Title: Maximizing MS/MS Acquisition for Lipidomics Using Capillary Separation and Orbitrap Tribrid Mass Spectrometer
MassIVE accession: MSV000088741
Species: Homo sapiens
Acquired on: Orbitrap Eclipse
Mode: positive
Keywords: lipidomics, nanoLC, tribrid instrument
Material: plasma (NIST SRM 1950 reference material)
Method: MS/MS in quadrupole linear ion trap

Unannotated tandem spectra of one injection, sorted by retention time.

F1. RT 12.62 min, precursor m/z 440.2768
119.039 (100), 184.085 (61), 133.055 (24), 89.010 (20), 422.222 (13), 85.110 (12), 71.066 (11), 177.210 (10), 86.108 (10), 120.015 (10), 283.153 (10), 195.070 (10), 56.930 (8), 123.073 (7)

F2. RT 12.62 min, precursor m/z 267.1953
99.060 (100), 54.948 (31), 68.999 (12), 109.104 (12), 95.066 (9), 81.021 (8), 123.112 (8), 83.096 (7), 97.067 (6), 121.071 (6), 85.047 (5), 137.073 (5), 135.031 (5), 71.045 (4)

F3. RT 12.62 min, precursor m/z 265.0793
163.137 (100), 95.115 (95), 56.954 (91), 133.109 (82), 148.951 (82), 123.079 (76), 81.038 (65), 121.126 (64), 247.182 (62), 109.110 (56), 93.058 (52), 137.045 (51), 159.018 (44), 219.022 (42)

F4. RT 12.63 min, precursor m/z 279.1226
150.006 (100), 148.987 (98), 56.940 (25), 57.995 (13), 83.081 (10), 68.955 (10), 220.043 (9), 262.118 (8), 86.984 (8), 108.983 (7), 133.019 (6), 58.959 (6), 123.031 (6), 244.068 (6)

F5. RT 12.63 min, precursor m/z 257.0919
108.021 (100), 56.933 (89), 95.104 (62), 136.094 (55), 123.067 (50), 122.132 (50), 68.994 (44), 82.979 (44), 132.971 (40), 239.125 (38), 70.948 (38), 102.014 (36), 201.084 (35), 109.066 (34)

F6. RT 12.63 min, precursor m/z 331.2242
175.026 (100), 99.005 (72), 108.028 (41), 83.019 (34), 275.027 (30), 231.118 (23), 71.014 (22), 57.052 (15), 100.987 (12), 91.036 (10), 227.048 (10), 313.010 (9), 285.213 (8), 228.917 (8)

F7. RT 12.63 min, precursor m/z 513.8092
216.050 (100), 202.062 (80), 391.841 (54), 101.997 (42), 246.056 (39), 250.177 (35), 485.221 (30), 360.766 (25), 507.871 (24), 407.099 (24), 336.943 (23), 291.240 (21), 493.473 (21), 446.272 (20)

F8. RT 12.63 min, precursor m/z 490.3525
119.096 (100), 120.069 (39), 132.999 (37), 99.093 (29), 74.107 (28), 134.969 (20), 136.032 (16), 76.004 (11), 413.270 (11), 68.906 (11), 419.040 (11), 390.056 (9), 279.313 (9), 455.386 (9)

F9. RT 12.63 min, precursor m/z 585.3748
284.172 (100), 485.338 (41), 184.023 (41), 293.065 (31), 123.081 (28), 459.343 (24), 402.019 (23), 315.300 (22), 201.951 (22), 109.102 (20), 351.185 (20), 98.998 (19), 549.312 (19), 410.215 (18)

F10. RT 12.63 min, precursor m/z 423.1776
405.256 (100), 240.286 (100), 123.104 (38), 240.894 (28), 225.151 (28), 149.024 (27), 133.055 (25), 209.018 (25), 320.900 (21), 121.094 (21), 57.027 (20), 241.198 (19), 104.983 (19), 363.212 (19)

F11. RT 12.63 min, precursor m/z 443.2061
118.984 (100), 238.968 (30), 221.101 (20), 299.061 (8), 149.038 (7), 167.042 (6), 355.068 (4), 91.087 (3), 133.087 (2), 72.954 (2)

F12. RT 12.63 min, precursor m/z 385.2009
119.096 (100), 120.127 (58), 226.071 (50), 225.077 (42), 222.166 (23), 239.168 (22), 240.094 (22), 221.061 (16), 300.101 (15), 72.981 (11), 296.153 (11), 91.013 (10), 166.991 (10), 227.010 (8)

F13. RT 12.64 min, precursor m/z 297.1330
134.112 (100), 133.085 (73), 227.851 (25), 225.997 (22), 228.186 (17), 227.021 (16), 284.019 (10), 91.004 (9), 280.161 (8), 99.120 (8), 57.015 (8), 73.008 (8), 55.029 (7), 282.018 (7)

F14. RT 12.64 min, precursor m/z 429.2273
133.080 (100), 359.019 (65), 119.119 (58), 99.017 (25), 91.101 (16), 73.048 (15), 204.057 (15), 203.120 (15), 149.011 (13), 341.052 (13), 167.052 (7), 208.912 (7), 205.062 (7), 123.108 (7)

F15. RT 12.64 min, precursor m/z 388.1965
332.130 (100), 129.064 (34), 174.966 (20), 111.022 (20), 147.092 (18), 227.105 (18), 84.978 (17), 331.015 (15), 276.059 (12), 101.014 (12), 175.972 (12), 202.007 (12), 228.009 (12), 226.079 (11)

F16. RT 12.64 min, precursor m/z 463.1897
359.891 (100), 430.069 (43), 359.020 (30), 341.959 (16), 149.091 (15), 73.055 (14), 91.027 (10), 167.018 (6), 446.061 (6), 329.192 (6), 407.151 (6), 341.095 (6), 343.956 (5), 224.081 (5)

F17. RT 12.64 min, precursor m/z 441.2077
119.083 (100), 99.091 (71), 352.007 (26), 352.409 (4), 132.961 (4), 123.030 (3), 135.075 (3), 423.342 (3), 185.048 (2)

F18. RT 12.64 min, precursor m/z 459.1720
119.148 (100), 135.137 (16), 239.096 (11), 300.057 (9), 149.026 (8), 216.045 (7), 240.122 (7), 299.095 (7), 167.013 (6), 222.074 (5), 120.027 (5), 224.922 (5), 246.079 (5), 221.120 (5)

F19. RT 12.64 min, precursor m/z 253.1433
235.093 (100), 95.123 (80), 56.988 (79), 197.059 (74), 81.046 (60), 141.022 (48), 98.907 (46), 123.058 (42), 179.072 (41), 109.036 (40), 68.954 (37), 67.045 (29), 97.010 (28), 155.075 (23)

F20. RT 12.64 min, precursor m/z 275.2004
105.038 (100), 197.012 (57), 257.163 (19), 175.048 (12), 57.085 (8), 109.035 (8), 71.019 (7), 95.047 (7), 121.040 (7), 219.234 (6), 85.067 (6), 149.088 (6), 215.048 (6), 199.130 (5)

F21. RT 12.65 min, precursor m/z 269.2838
99.067 (100), 54.936 (23), 69.042 (8), 109.039 (7), 81.096 (6), 123.126 (5), 95.094 (5), 83.090 (4), 57.065 (4), 121.153 (4), 209.141 (4), 70.943 (4), 135.052 (3), 85.042 (3)

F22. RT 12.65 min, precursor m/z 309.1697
58.943 (100), 123.049 (54), 56.955 (18), 83.047 (13), 206.998 (12), 135.004 (10), 68.998 (10), 95.066 (10), 121.067 (9), 81.079 (9), 111.057 (8), 117.058 (7), 85.057 (7), 133.088 (7)

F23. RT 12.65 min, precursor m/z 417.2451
119.149 (100), 120.145 (70), 121.073 (18), 135.086 (3)

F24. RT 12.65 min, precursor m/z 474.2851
119.064 (100), 120.052 (53), 135.032 (9), 59.991 (7), 133.001 (6), 457.303 (6), 136.089 (5), 129.091 (5), 189.102 (5), 415.168 (4), 83.032 (4), 177.117 (3), 148.980 (3), 73.004 (3)

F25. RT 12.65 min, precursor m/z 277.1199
221.092 (100), 235.163 (44), 57.004 (38), 165.005 (37), 137.021 (23), 133.120 (20), 161.065 (18), 193.072 (16), 157.085 (16), 179.091 (12), 175.037 (11), 203.110 (11), 171.195 (10), 259.153 (9)

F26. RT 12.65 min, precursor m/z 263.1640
133.118 (100), 95.023 (96), 245.130 (78), 57.002 (77), 135.113 (76), 203.086 (68), 109.073 (67), 217.091 (66), 221.136 (65), 164.984 (59), 121.042 (57), 147.011 (51), 81.036 (50), 107.055 (47)

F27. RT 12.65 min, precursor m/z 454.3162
354.229 (100), 142.094 (79), 156.078 (70), 195.171 (25), 314.213 (22), 239.115 (21), 100.119 (21), 138.155 (14), 281.121 (11), 133.055 (10), 169.122 (10), 89.009 (9), 436.115 (9), 123.096 (8)

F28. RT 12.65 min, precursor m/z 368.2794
368.274 (100), 84.961 (79), 100.960 (56), 59.985 (18), 350.154 (13), 58.897 (12), 207.136 (10), 227.086 (9), 109.105 (8), 133.110 (8), 165.151 (8), 95.045 (7), 56.946 (7), 204.031 (7)

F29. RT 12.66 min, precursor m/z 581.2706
119.118 (100), 135.017 (22), 133.067 (17), 106.115 (16), 284.082 (13), 430.155 (12), 268.084 (12), 129.014 (9), 133.970 (8), 146.983 (8), 148.933 (7), 150.071 (7), 105.047 (6), 68.969 (6)

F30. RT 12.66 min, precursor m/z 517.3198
102.073 (100), 119.134 (40), 103.048 (26), 221.110 (11), 284.722 (10), 202.085 (10), 85.049 (10), 224.936 (10), 238.896 (8), 123.009 (6), 216.075 (6), 499.221 (5), 226.949 (5), 239.249 (5)

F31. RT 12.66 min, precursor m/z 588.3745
399.235 (100), 227.123 (46), 383.168 (41), 588.369 (34), 553.250 (32), 381.169 (24), 553.601 (23), 173.116 (18), 109.086 (18), 188.889 (11), 88.978 (10), 132.989 (10), 125.036 (8), 229.178 (7)

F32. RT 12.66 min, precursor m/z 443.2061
203.076 (100), 185.059 (27), 119.078 (20), 139.101 (13), 71.092 (13), 119.985 (9), 57.025 (7), 239.117 (6), 240.003 (5), 121.105 (5), 222.016 (4), 149.052 (4), 221.050 (3), 157.105 (2)

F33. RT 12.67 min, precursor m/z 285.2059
268.925 (100), 99.056 (76), 95.090 (67), 84.056 (65), 267.044 (65), 159.823 (63), 81.062 (52), 142.040 (52), 56.941 (49), 144.012 (48), 67.009 (43), 145.015 (36), 143.064 (34), 121.082 (34)

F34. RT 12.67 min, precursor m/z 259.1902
241.039 (100), 56.945 (55), 128.938 (52), 146.973 (45), 133.036 (42), 159.058 (36), 198.998 (36), 217.139 (33), 213.106 (33), 215.061 (33), 230.925 (31), 69.054 (28), 105.039 (28), 157.137 (28)

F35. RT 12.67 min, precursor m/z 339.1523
321.108 (100), 133.008 (48), 56.989 (31), 221.090 (31), 205.139 (15), 180.113 (14), 68.978 (14), 83.037 (13), 123.120 (12), 70.936 (11), 203.014 (11), 303.043 (9), 111.115 (9), 145.081 (9)

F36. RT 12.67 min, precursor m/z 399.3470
119.121 (100), 120.077 (52), 88.021 (9), 56.980 (7), 111.018 (6), 199.021 (6), 132.977 (5), 135.071 (5), 101.026 (5), 213.093 (4), 200.215 (4), 277.197 (4), 221.163 (4), 214.163 (3)

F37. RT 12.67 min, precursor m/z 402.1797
225.988 (100), 225.060 (98), 296.096 (87), 240.008 (67), 222.128 (53), 221.021 (51), 239.138 (50), 119.156 (43), 299.985 (38), 98.986 (32), 120.097 (30), 148.960 (30), 314.068 (28), 295.070 (25)

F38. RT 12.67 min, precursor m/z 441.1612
119.102 (100), 99.023 (27), 352.083 (10), 135.016 (7), 133.049 (4), 123.079 (3)

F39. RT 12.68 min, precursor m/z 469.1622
123.075 (100), 321.125 (60), 202.028 (53), 409.169 (47), 451.273 (40), 184.138 (37), 452.200 (28), 369.156 (27), 81.017 (26), 133.036 (26), 102.048 (24), 182.076 (24), 83.039 (23), 423.289 (23)

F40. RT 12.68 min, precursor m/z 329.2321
98.905 (100), 240.132 (28), 222.153 (14), 174.971 (13), 128.939 (11), 226.056 (10), 176.900 (8), 311.234 (8), 221.801 (7), 95.102 (7), 111.124 (7), 221.078 (6), 147.098 (6), 152.920 (6)

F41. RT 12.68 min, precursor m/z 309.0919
58.966 (100), 123.031 (75), 56.958 (28), 213.029 (16), 207.088 (16), 291.195 (12), 133.162 (12), 109.003 (10), 85.109 (10), 249.086 (10), 135.064 (9), 99.057 (9), 81.111 (8), 83.028 (8)

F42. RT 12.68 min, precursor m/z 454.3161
123.148 (100), 168.072 (47), 355.190 (36), 142.038 (34), 143.062 (33), 86.070 (25), 157.074 (17), 133.111 (17), 395.261 (15), 437.183 (14), 231.101 (12), 100.067 (12), 119.091 (12), 84.031 (10)

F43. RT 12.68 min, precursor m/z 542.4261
327.217 (100), 133.068 (63), 89.085 (44), 177.079 (23), 238.999 (23), 104.088 (21), 100.974 (21), 184.127 (19), 183.825 (18), 283.202 (15), 453.149 (15), 202.146 (15), 87.112 (13), 102.067 (13)

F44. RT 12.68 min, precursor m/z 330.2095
91.003 (100), 149.013 (55), 241.080 (22), 98.923 (20), 277.106 (20), 123.051 (19), 267.115 (13), 295.149 (13), 67.037 (13), 223.248 (11), 95.074 (11), 222.948 (10), 111.030 (9), 249.138 (9)

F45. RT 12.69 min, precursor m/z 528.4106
114.029 (100), 133.047 (98), 89.069 (63), 330.974 (41), 387.090 (34), 119.020 (30), 102.044 (29), 177.076 (24), 85.068 (20), 86.960 (18), 411.256 (17), 100.060 (14), 327.177 (14), 511.386 (14)

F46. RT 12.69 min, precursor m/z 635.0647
617.214 (100), 437.282 (50), 61.992 (49), 453.466 (40), 617.623 (23), 285.144 (22), 345.306 (18), 232.234 (16), 337.079 (15), 324.101 (15), 419.103 (15), 371.259 (14), 618.133 (14), 575.352 (13)

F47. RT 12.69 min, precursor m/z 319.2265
98.981 (100), 301.249 (76), 121.081 (57), 95.074 (49), 109.084 (44), 225.020 (41), 105.062 (35), 241.086 (33), 145.073 (32), 191.062 (26), 149.145 (26), 80.962 (21), 57.084 (21), 259.079 (20)

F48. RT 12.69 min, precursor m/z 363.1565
148.971 (100), 202.090 (90), 123.087 (64), 143.083 (58), 81.031 (46), 102.064 (43), 184.149 (41), 216.140 (39), 57.007 (39), 193.242 (25), 285.114 (25), 144.974 (17), 227.060 (13), 345.268 (12)

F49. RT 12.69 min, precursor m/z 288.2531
116.138 (100), 102.028 (37), 119.075 (30), 72.888 (29), 270.121 (20), 56.947 (15), 70.950 (12), 210.178 (10), 90.987 (10), 109.077 (9), 98.932 (7), 73.985 (6), 122.960 (6), 104.969 (6)

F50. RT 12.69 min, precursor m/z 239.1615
221.057 (100), 91.060 (54), 73.004 (34), 56.971 (28), 44.901 (24), 105.105 (22), 123.031 (20), 193.110 (18), 89.096 (17), 109.081 (15), 133.050 (14), 68.996 (13), 95.063 (12), 165.148 (12)

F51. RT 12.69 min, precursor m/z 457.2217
119.059 (100), 120.071 (30), 135.054 (5), 127.038 (3), 441.332 (3), 133.119 (2), 405.241 (2)

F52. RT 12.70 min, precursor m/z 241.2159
223.126 (100), 69.025 (86), 57.005 (81), 95.001 (72), 109.143 (57), 81.061 (56), 121.093 (51), 185.034 (51), 93.105 (50), 82.985 (44), 66.915 (42), 71.015 (39), 105.063 (36), 111.043 (35)

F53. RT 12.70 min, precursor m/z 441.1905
119.087 (100), 99.036 (45), 352.193 (16), 133.019 (5), 423.203 (4), 135.112 (3), 123.055 (3), 184.091 (2), 120.103 (2)

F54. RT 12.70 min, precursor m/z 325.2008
325.198 (100), 209.121 (50), 237.027 (47), 57.059 (22), 133.016 (18), 265.064 (16), 269.149 (14), 307.043 (14), 111.101 (12), 123.134 (11), 68.999 (10), 195.068 (8), 95.009 (8), 251.198 (8)

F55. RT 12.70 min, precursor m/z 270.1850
270.188 (100), 99.014 (91), 119.111 (47), 100.044 (44), 54.935 (32), 56.910 (27), 69.052 (27), 158.101 (26), 91.076 (22), 109.064 (20), 123.041 (19), 81.101 (17), 85.076 (15), 253.053 (13)

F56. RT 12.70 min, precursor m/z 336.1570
336.153 (100), 135.997 (77), 124.114 (26), 295.103 (23), 123.093 (8), 318.142 (6), 294.087 (6), 242.056 (6), 89.104 (5), 170.868 (4), 109.149 (4), 95.035 (4), 202.096 (3), 234.074 (3)

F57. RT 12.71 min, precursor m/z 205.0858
164.911 (100), 163.936 (33), 149.960 (27), 148.915 (22), 133.077 (21), 177.844 (20), 124.074 (17), 191.150 (14), 57.017 (14), 81.022 (12), 121.125 (12), 123.038 (10), 135.072 (9), 86.076 (8)

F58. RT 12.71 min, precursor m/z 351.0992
102.032 (100), 123.129 (99), 101.004 (90), 202.101 (89), 219.147 (89), 133.108 (75), 228.020 (73), 143.083 (66), 56.920 (47), 81.105 (46), 184.079 (43), 293.176 (41), 172.052 (39), 333.335 (34)

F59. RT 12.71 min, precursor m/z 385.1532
332.174 (100), 129.101 (27), 331.090 (21), 175.041 (19), 111.062 (18), 147.006 (16), 101.029 (12), 226.049 (12), 227.016 (12), 176.003 (12), 84.958 (11), 123.163 (11), 201.962 (10), 184.115 (9)

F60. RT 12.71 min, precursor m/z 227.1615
54.904 (100), 83.056 (51), 73.016 (19), 209.092 (4), 121.107 (4), 84.991 (4), 68.992 (4), 95.047 (3), 109.067 (3), 123.122 (3), 56.958 (3), 81.020 (3), 199.108 (2), 141.020 (2)

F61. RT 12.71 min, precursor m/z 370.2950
85.055 (100), 300.116 (47), 148.999 (32), 167.028 (31), 167.924 (22), 149.972 (20), 299.049 (17), 311.157 (16), 60.051 (15), 191.085 (8), 281.956 (8), 328.021 (5), 209.151 (5), 56.990 (4)

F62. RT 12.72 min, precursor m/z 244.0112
83.079 (100), 54.912 (81), 159.969 (33), 216.008 (17), 85.005 (16), 226.102 (11), 112.038 (10), 56.934 (6), 132.028 (6), 140.986 (6), 187.987 (5), 169.902 (5), 161.964 (5), 213.915 (5)

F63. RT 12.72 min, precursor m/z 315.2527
203.115 (100), 187.074 (97), 90.998 (94), 139.002 (93), 149.022 (91), 54.936 (75), 226.067 (58), 97.080 (47), 227.098 (45), 92.043 (44), 81.084 (41), 57.001 (41), 70.989 (35), 225.002 (33)

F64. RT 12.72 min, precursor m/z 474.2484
119.067 (100), 120.089 (35), 135.073 (7), 133.058 (6), 136.050 (6), 457.192 (5), 458.234 (5), 189.022 (4), 123.043 (4), 59.965 (4), 111.088 (4), 72.914 (3), 187.015 (2), 216.097 (2)

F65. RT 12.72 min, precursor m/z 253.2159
235.120 (100), 197.002 (71), 56.977 (51), 141.089 (50), 95.047 (44), 99.064 (44), 80.996 (38), 179.045 (37), 69.040 (32), 123.057 (31), 84.980 (30), 83.056 (28), 107.033 (23), 97.067 (22)

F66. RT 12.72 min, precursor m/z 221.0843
148.944 (100), 91.041 (30), 73.001 (23), 93.042 (14), 75.000 (11), 208.949 (9), 145.084 (9), 104.990 (7), 177.172 (7), 56.939 (6), 121.059 (6), 195.086 (6), 205.077 (6), 107.056 (5)

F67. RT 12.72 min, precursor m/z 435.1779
99.082 (100), 119.046 (72), 120.062 (56), 323.049 (43), 335.117 (40), 202.034 (27), 301.070 (24), 266.973 (22), 102.097 (19), 417.278 (18), 257.067 (16), 137.125 (15), 135.127 (14), 123.092 (14)

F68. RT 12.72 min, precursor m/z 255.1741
199.058 (100), 57.032 (60), 195.185 (48), 157.037 (34), 68.927 (30), 109.013 (30), 83.022 (27), 94.999 (25), 81.026 (23), 71.011 (23), 121.061 (21), 237.183 (20), 97.040 (19), 135.028 (18)

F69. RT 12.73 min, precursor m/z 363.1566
148.969 (100), 150.072 (59), 202.180 (53), 123.160 (46), 88.043 (42), 346.206 (42), 83.116 (41), 165.919 (41), 356.005 (39), 80.986 (38), 84.078 (37), 347.047 (36), 285.011 (32), 71.104 (30)

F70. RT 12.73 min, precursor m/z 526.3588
189.111 (100), 347.208 (52), 287.095 (52), 102.080 (38), 100.973 (35), 100.068 (26), 123.160 (22), 83.027 (21), 463.174 (20), 56.971 (19), 184.092 (18), 334.710 (17), 476.361 (16), 201.923 (16)

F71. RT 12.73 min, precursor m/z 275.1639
105.056 (100), 196.953 (58), 174.990 (18), 257.093 (17), 95.111 (11), 173.016 (8), 57.007 (7), 163.059 (7), 83.070 (6), 121.089 (6), 229.117 (6), 135.084 (5), 191.093 (5), 107.007 (5)

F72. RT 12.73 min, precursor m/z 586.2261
452.163 (100), 451.107 (31), 133.102 (12), 89.067 (12), 371.221 (10), 423.319 (5), 568.213 (4), 129.995 (4), 177.138 (4), 86.988 (3), 437.046 (3), 508.105 (2), 119.141 (2), 172.070 (2)

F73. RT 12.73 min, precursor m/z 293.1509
221.141 (100), 160.976 (36), 203.153 (28), 164.976 (25), 56.909 (21), 175.163 (9), 122.983 (8), 236.092 (7), 179.012 (6), 123.973 (6), 277.235 (5), 198.051 (4), 193.128 (3), 156.984 (3)

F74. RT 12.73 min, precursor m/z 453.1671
156.164 (100), 354.150 (97), 142.076 (88), 100.024 (36), 195.129 (23), 281.153 (21), 314.229 (21), 239.091 (19), 133.036 (19), 436.246 (18), 101.050 (10), 151.093 (10), 138.184 (10), 354.882 (8)

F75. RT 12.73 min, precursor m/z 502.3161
88.055 (100), 119.044 (28), 135.043 (4), 70.084 (3), 102.045 (3), 415.157 (3), 123.103 (2)

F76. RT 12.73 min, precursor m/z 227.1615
55.008 (100), 95.081 (79), 83.075 (58), 88.058 (46), 56.998 (44), 55.923 (44), 109.042 (41), 81.066 (36), 59.923 (29), 84.051 (24), 68.978 (20), 97.113 (20), 72.885 (19), 84.972 (19)

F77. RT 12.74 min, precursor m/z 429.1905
133.040 (100), 119.092 (76), 358.980 (35), 98.995 (25), 149.058 (12), 204.106 (12), 209.006 (11), 203.209 (10), 91.063 (10), 73.065 (9), 205.086 (8), 340.923 (6), 167.082 (5), 135.080 (5)

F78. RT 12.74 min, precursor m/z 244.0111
115.130 (100), 111.034 (75), 68.928 (65), 161.983 (64), 190.047 (49), 189.096 (30), 54.966 (29), 186.106 (26), 100.971 (23), 229.047 (22), 99.072 (22), 218.060 (21), 93.996 (21), 144.081 (18)

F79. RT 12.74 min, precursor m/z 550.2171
240.027 (100), 241.112 (95), 239.056 (84), 221.160 (55), 372.125 (52), 222.118 (52), 300.001 (41), 224.006 (41), 224.987 (39), 299.145 (38), 227.026 (37), 223.157 (35), 298.103 (35), 242.232 (34)

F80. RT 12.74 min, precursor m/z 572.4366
383.245 (100), 133.075 (51), 89.109 (43), 71.081 (27), 176.971 (21), 85.025 (18), 555.427 (18), 109.084 (16), 265.209 (10), 415.338 (9), 554.265 (9), 67.003 (8), 546.092 (8), 463.790 (8)

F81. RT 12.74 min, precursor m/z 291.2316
121.075 (100), 197.062 (47), 105.015 (12), 56.955 (11), 122.989 (10), 164.974 (9), 175.125 (7), 109.132 (6), 81.107 (6), 89.121 (5), 245.052 (5), 71.012 (5), 85.049 (5), 107.061 (5)

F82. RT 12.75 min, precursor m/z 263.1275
263.125 (100), 133.040 (25), 245.187 (18), 123.132 (18), 202.992 (17), 56.960 (16), 95.071 (16), 217.095 (15), 149.002 (14), 220.939 (14), 147.053 (14), 163.023 (12), 113.040 (12), 161.027 (10)

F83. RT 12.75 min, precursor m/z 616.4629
133.133 (100), 89.014 (85), 616.465 (77), 119.151 (28), 177.063 (26), 84.933 (23), 70.913 (23), 557.757 (22), 545.812 (19), 518.610 (17), 208.898 (16), 551.041 (15), 131.064 (15), 599.416 (15)

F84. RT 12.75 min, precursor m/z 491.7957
123.024 (100), 384.714 (97), 202.081 (69), 284.726 (54), 216.094 (45), 284.244 (30), 132.990 (30), 397.754 (29), 228.187 (24), 243.171 (21), 436.184 (19), 263.752 (19), 347.144 (15), 392.083 (15)

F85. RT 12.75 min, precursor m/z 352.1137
99.097 (100), 123.069 (14), 202.138 (13), 54.988 (7), 334.843 (6), 132.966 (6), 334.237 (5), 171.174 (5), 71.044 (5), 306.302 (4), 81.010 (4), 85.052 (4), 57.962 (4), 284.223 (4)

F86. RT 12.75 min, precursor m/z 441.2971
119.091 (100), 99.111 (34), 351.984 (10), 135.090 (6), 133.069 (5), 120.072 (4), 183.951 (4), 123.069 (3), 423.284 (3), 395.378 (3), 180.997 (3), 102.116 (2), 230.983 (2)

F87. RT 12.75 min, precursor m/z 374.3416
202.087 (100), 123.096 (97), 86.095 (85), 143.124 (74), 194.071 (58), 213.095 (56), 356.229 (51), 81.052 (46), 72.970 (46), 175.998 (46), 144.993 (35), 284.776 (34), 91.012 (33), 73.992 (30)

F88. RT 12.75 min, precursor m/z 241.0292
57.020 (100), 83.087 (69), 109.064 (65), 69.024 (64), 223.060 (59), 121.104 (52), 95.072 (45), 54.964 (39), 185.099 (39), 97.077 (36), 80.941 (36), 111.041 (35), 107.077 (34), 104.989 (31)

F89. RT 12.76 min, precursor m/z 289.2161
120.983 (100), 99.085 (39), 271.289 (39), 243.111 (35), 85.031 (34), 109.085 (32), 95.077 (25), 116.004 (23), 215.099 (21), 187.067 (21), 201.022 (20), 91.049 (20), 197.007 (20), 68.907 (20)

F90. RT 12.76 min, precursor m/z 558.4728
398.249 (100), 370.324 (34), 397.181 (25), 369.145 (18), 133.003 (16), 406.315 (13), 467.082 (12), 293.308 (12), 513.167 (12), 220.995 (12), 383.182 (11), 427.426 (11), 160.900 (10), 154.996 (10)

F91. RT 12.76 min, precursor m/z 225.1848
54.955 (100), 105.056 (68), 81.092 (33), 56.991 (14), 147.092 (11), 208.980 (11), 79.067 (10), 95.012 (9), 197.147 (9), 69.003 (7), 123.135 (6), 207.037 (5), 109.086 (5), 137.050 (5)
